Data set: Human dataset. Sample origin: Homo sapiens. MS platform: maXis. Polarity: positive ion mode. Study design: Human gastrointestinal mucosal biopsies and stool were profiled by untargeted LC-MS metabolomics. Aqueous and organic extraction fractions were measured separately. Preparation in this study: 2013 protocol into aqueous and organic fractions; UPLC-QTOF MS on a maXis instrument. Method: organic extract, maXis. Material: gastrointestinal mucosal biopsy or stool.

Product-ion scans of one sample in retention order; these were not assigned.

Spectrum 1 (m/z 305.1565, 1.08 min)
133.061,32
142.070,37
151.076,100
152.036,25
160.082,43
170.049,45
188.054,18
199.111,52
283.132,26
305.156,86

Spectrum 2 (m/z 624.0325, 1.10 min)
393.969,4
477.988,6
540.005,12
558.016,5
622.029,100

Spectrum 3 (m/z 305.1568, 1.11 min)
133.065,14
142.068,43
151.075,99
152.037,22
153.068,19
160.081,38
170.048,20
199.112,40
283.129,14
305.155,100

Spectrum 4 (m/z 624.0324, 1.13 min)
475.992,4
477.988,6
540.005,14
558.014,4
622.029,100

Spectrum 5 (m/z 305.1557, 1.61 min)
52.938,8
111.874,9
140.972,8
145.101,8
152.035,9
185.126,8
204.147,9
228.887,11
258.149,9
305.157,100

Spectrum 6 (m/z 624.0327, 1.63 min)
477.988,6
540.004,14
558.014,5
622.029,100

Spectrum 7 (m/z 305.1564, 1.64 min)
101.014,10
136.935,10
152.037,11
155.994,10
172.857,10
191.979,10
203.177,11
223.050,11
285.177,11
305.156,100

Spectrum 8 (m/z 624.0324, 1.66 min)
477.988,5
540.004,12
558.014,5
622.028,100

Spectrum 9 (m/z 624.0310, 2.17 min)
477.987,6
540.004,12
558.015,4
622.028,100

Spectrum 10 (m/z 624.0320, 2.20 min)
477.988,5
540.004,12
558.014,5
622.029,100

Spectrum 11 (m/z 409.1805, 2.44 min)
147.095,11
163.097,10
207.077,9
227.050,13
295.117,12
323.218,13
341.236,22
359.248,18
374.703,11
409.179,100

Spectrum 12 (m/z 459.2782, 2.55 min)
85.079,13
133.085,100
177.111,58
194.117,13
196.946,15
213.108,18
250.126,17
278.828,14
313.203,18
325.157,13

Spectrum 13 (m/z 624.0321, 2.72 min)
477.990,5
540.006,12
558.016,4
622.030,100

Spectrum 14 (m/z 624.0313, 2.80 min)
393.970,4
477.987,5
540.005,12
558.015,5
622.028,100

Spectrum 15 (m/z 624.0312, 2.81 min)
477.987,5
540.005,12
558.016,4
622.029,100

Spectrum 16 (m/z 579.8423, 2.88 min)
102.068,46
124.082,29
133.084,100
144.078,31
146.094,19
155.093,20
164.105,27
166.096,31
169.093,19
177.111,59

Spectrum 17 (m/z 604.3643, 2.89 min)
102.067,71
124.080,53
133.086,100
134.088,48
144.074,21
166.091,28
175.094,26
177.114,93
199.111,21
415.166,25

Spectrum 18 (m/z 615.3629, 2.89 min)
102.068,25
124.078,19
133.087,100
144.079,76
155.097,20
166.092,42
175.099,20
177.114,55
188.102,21
265.161,19

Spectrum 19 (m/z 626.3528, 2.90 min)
102.069,10
124.081,7
133.087,23
177.115,13
540.008,6
541.012,14
622.033,6
623.037,100
624.038,27
626.351,46

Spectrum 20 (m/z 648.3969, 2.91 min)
102.068,80
124.082,55
133.087,100
134.094,22
144.078,17
155.100,25
166.092,40
177.115,72
188.102,25
645.861,17

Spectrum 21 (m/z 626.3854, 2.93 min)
133.088,6
477.001,5
478.997,7
540.011,9
541.016,16
542.013,6
559.028,5
622.036,6
623.039,100
624.041,40

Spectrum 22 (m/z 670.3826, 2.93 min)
102.069,23
124.080,16
133.087,53
144.078,14
146.094,14
155.100,30
177.116,28
210.119,9
221.138,8
670.382,100

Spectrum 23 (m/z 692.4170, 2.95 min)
102.067,100
133.087,78
146.095,43
155.098,43
177.112,89
473.075,34
602.016,34
688.513,35
690.370,44
690.398,35

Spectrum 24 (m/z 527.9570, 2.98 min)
102.066,30
124.079,19
133.086,100
134.090,18
144.078,19
145.059,27
166.090,25
177.112,62
221.138,20
527.958,38

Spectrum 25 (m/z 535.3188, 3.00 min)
102.066,32
124.079,22
133.085,100
138.031,13
144.077,16
146.092,26
166.091,13
177.113,39
178.118,12
184.070,15

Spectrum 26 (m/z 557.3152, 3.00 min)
102.067,33
124.080,28
133.085,100
144.076,52
155.098,20
166.089,22
177.111,68
221.138,18
555.299,23
557.309,34

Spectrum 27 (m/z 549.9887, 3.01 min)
102.067,67
124.079,32
129.102,28
131.058,28
133.085,100
144.078,26
155.099,27
177.112,77
203.120,45
243.189,23

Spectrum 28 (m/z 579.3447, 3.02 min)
102.066,48
124.081,21
131.066,13
133.085,100
134.090,15
144.075,36
146.093,17
155.097,20
166.090,11
177.112,34

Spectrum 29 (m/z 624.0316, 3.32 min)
477.987,6
540.005,12
558.014,5
622.029,100

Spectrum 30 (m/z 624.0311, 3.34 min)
477.988,6
540.004,12
558.015,4
622.029,100

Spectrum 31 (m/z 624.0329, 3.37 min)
393.970,4
477.988,6
540.004,14
558.015,5
622.028,100

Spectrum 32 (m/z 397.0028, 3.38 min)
115.959,57
168.057,26
169.061,41
204.031,97
205.038,22
209.080,29
220.026,100
222.023,22
295.195,38
331.220,26

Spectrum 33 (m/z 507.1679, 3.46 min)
133.064,100
189.023,78
207.032,76
225.043,72
226.045,17
243.053,42
282.066,29
339.090,33
357.101,21
375.108,34

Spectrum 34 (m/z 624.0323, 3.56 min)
477.988,5
540.005,10
558.014,4
622.029,100

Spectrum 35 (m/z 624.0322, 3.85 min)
477.988,6
540.005,13
558.015,4
622.029,100

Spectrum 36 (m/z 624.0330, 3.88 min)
477.988,6
540.005,14
558.016,4
622.029,100

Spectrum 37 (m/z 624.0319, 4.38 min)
393.970,5
475.992,5
477.988,6
540.005,14
558.014,6
622.029,100

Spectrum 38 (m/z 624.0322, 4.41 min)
393.969,4
477.988,6
540.005,14
558.014,5
622.029,100

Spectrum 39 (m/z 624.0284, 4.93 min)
477.985,7
540.001,13
558.011,4
622.024,100

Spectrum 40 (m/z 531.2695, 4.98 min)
107.085,6
118.084,16
119.084,100
120.088,13
129.052,6
133.064,23
135.080,10
156.093,5
157.100,5
263.127,11

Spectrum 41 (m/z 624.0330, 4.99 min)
475.993,4
477.987,5
540.005,11
558.015,5
622.029,100

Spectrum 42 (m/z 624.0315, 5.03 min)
477.988,6
540.005,12
558.015,4
622.029,100

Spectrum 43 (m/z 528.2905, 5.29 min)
116.047,14
129.053,21
155.106,46
157.087,23
171.100,19
180.138,17
196.132,14
229.143,100
257.173,23
352.152,27

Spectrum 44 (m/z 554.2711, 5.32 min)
109.101,20
142.025,29
144.041,17
157.050,34
171.063,21
180.042,25
185.084,25
257.138,100
336.151,18
391.176,21

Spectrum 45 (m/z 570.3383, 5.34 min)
104.105,8
124.999,29
166.064,8
184.073,100
185.075,10
210.942,8
312.121,17
313.330,10
328.100,8
478.296,8

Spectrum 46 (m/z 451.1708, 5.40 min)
111.018,13
130.981,12
192.947,13
211.965,14
282.276,15
311.256,21
313.201,14
318.993,17
328.057,13
451.170,100

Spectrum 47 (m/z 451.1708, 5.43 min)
136.926,11
157.146,12
173.053,12
240.886,13
259.118,15
295.193,12
311.257,15
321.099,12
323.068,15
451.172,100

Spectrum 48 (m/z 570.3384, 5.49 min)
104.105,8
125.001,7
166.063,7
184.073,100
185.076,11
186.079,11
239.088,14
299.114,8
313.272,11
473.191,14

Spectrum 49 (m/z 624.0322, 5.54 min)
477.988,5
540.006,13
558.015,4
622.029,100

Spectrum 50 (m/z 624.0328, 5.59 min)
477.989,5
540.005,13
622.029,100

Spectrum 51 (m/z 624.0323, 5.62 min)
477.987,5
540.005,12
558.014,5
622.029,100

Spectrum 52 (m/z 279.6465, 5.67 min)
104.107,42
118.920,36
124.998,46
136.929,64
154.942,45
162.947,74
180.956,38
184.071,100
198.967,40
210.965,28

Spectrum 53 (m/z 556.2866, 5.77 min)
109.100,14
144.041,9
155.105,10
157.049,25
171.064,11
185.081,16
257.137,100
258.142,12
336.157,9
380.147,12

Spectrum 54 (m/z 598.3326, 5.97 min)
166.063,6
184.073,100
185.078,9
222.088,12
223.096,6
224.102,5
268.093,9
282.111,14
340.114,15
440.199,5

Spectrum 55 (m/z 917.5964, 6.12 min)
266.284,19
284.295,15
339.288,100
340.291,19
420.285,17
438.297,72
439.300,14
462.297,28
480.307,92
481.309,26

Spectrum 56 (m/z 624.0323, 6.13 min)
477.988,6
540.006,13
558.015,5
622.028,100

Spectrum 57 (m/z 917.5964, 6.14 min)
266.284,21
284.295,14
339.288,100
340.293,24
419.255,15
438.296,66
439.299,14
462.298,18
480.308,79
481.311,17

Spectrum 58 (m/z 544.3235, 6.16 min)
104.104,33
105.108,5
146.978,28
184.068,12
339.280,20
340.285,5
485.252,100
486.254,24
488.256,5
544.321,28

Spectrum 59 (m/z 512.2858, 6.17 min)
98.982,17
123.110,8
155.008,26
173.013,10
184.069,26
186.074,12
266.276,10
327.282,100
328.284,19
340.282,28

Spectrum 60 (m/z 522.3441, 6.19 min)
104.104,16
124.997,6
184.070,100
185.072,5
339.281,4
522.343,14

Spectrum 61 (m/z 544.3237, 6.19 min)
104.104,23
146.978,28
184.069,6
339.280,19
340.285,5
485.251,100
486.254,22
487.254,4
544.324,12

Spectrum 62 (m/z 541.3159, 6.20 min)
104.104,39
146.978,17
184.068,6
339.281,16
441.227,5
475.197,9
485.251,100
486.254,15
504.326,16
511.770,6

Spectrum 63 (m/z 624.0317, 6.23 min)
477.988,5
540.005,14
558.014,5
622.029,100

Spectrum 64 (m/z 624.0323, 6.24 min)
477.988,5
540.005,13
558.015,5
622.029,100

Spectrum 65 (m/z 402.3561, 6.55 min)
115.965,12
116.973,11
126.966,8
159.969,10
227.920,8
283.263,100
284.267,29
321.206,8
339.218,8
402.355,20

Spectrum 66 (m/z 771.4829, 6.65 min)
109.099,12
120.082,7
133.087,8
184.072,78
407.677,8
414.399,9
598.530,7
628.534,11
686.366,10
771.483,100

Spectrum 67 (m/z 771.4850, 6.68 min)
134.842,5
155.104,5
184.073,28
283.966,4
323.035,5
342.318,4
494.728,4
574.500,5
629.545,8
771.485,100

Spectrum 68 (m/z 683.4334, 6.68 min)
121.064,7
147.086,6
183.108,6
184.074,11
189.044,5
343.857,6
419.228,8
458.158,6
622.034,16
683.432,100

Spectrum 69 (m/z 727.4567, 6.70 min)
109.099,5
155.013,5
155.104,4
184.072,8
337.272,10
339.289,13
340.292,4
392.293,7
425.216,4
727.458,100

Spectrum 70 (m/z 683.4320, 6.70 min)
111.076,4
125.095,4
137.119,4
138.058,4
147.112,4
184.074,17
224.131,4
468.801,4
622.029,12
683.432,100

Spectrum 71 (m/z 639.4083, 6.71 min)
104.104,4
184.072,22
248.206,4
341.309,5
431.201,4
477.223,8
478.330,5
504.338,5
505.351,5
639.408,100

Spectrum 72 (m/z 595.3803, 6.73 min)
50.984,3
184.072,14
243.119,4
259.110,3
274.187,3
301.143,4
455.368,5
509.192,3
588.250,3
595.379,100

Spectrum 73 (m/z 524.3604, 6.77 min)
104.104,19
124.997,5
184.070,100
185.072,5
341.298,7
506.352,6
524.360,20

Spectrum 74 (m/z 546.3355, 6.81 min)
104.102,36
146.978,22
184.068,16
209.110,22
247.198,23
291.220,12
341.293,27
487.264,100
488.269,18
546.336,13

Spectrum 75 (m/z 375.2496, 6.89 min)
109.105,8
125.002,8
162.945,7
227.062,12
237.829,7
249.111,12
271.093,7
288.071,7
336.240,7
375.251,100

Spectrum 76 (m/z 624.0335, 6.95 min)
477.988,5
540.005,13
622.029,100

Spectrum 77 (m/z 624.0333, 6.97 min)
477.989,5
540.005,16
558.015,5
622.029,100

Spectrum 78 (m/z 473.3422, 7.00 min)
136.933,9
197.092,6
203.078,6
215.995,6
306.971,6
321.198,6
338.083,6
371.260,6
471.235,7
473.343,100

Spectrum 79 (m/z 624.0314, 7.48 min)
477.988,5
540.005,13
558.015,5
622.028,100

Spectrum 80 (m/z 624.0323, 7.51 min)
477.988,5
540.004,14
558.016,5
622.029,100

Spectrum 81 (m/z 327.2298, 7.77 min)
105.070,20
120.086,20
163.110,21
165.075,23
171.160,20
199.002,20
207.123,21
324.309,22
325.265,22
327.228,100

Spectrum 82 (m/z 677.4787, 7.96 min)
109.097,8
121.101,7
133.067,9
184.073,90
321.202,7
413.833,9
423.266,9
439.867,8
455.898,8
677.478,100

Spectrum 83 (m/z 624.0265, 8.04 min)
477.984,6
539.999,12
558.009,5
622.022,100

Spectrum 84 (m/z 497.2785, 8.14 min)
112.991,13
133.089,14
184.074,32
286.185,14
337.305,16
348.005,13
441.217,33
442.222,19
456.306,14
497.278,100

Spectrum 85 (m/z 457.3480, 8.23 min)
113.004,7
116.060,9
122.970,8
167.987,8
179.186,7
185.077,9
217.157,8
279.217,8
321.205,12
457.350,100

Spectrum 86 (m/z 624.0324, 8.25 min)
477.988,6
540.005,14
558.016,4
622.029,100

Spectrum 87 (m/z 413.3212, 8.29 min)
164.022,7
181.022,7
251.720,8
319.189,7
321.208,15
322.217,13
337.209,8
339.218,26
357.227,14
413.321,100

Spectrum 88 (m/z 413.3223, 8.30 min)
121.066,10
163.014,30
184.072,15
192.964,12
305.233,10
321.211,38
322.215,15
337.198,12
339.218,58
413.323,100

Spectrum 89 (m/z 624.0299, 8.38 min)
477.985,6
540.001,12
558.013,4
622.024,100

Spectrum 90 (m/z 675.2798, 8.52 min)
125.000,14
174.062,7
184.073,100
277.138,7
313.262,11
351.248,9
409.170,10
413.877,7
673.744,7
675.280,93

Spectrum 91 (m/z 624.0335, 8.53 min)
475.991,4
477.988,5
540.005,12
558.016,4
622.028,100

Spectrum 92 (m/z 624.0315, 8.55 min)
477.987,5
540.005,14
558.015,6
622.028,100

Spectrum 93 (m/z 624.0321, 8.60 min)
477.987,7
540.005,14
558.015,5
622.029,100

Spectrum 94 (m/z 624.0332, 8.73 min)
477.987,4
540.005,13
558.016,4
622.029,100

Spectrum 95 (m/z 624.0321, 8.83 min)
393.971,4
477.989,6
540.006,18
558.017,5
622.029,100

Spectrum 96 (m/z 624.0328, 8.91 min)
475.992,4
477.988,6
540.006,14
558.016,5
622.029,100

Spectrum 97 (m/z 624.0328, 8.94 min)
393.971,4
475.992,5
477.989,5
540.005,15
558.015,5
622.029,100

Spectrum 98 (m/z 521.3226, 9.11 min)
140.894,6
158.077,6
184.071,14
191.036,6
213.043,6
247.115,6
333.113,6
349.899,8
519.397,9
521.322,100

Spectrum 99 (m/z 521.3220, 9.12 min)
105.033,4
165.091,5
184.072,12
307.894,5
343.128,5
351.302,5
357.067,5
413.085,5
435.687,5
521.322,100

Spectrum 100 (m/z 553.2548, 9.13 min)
131.000,8
313.202,10
314.216,7
357.228,9
409.168,7
419.212,8
426.310,8
426.819,8
478.331,9
553.254,100
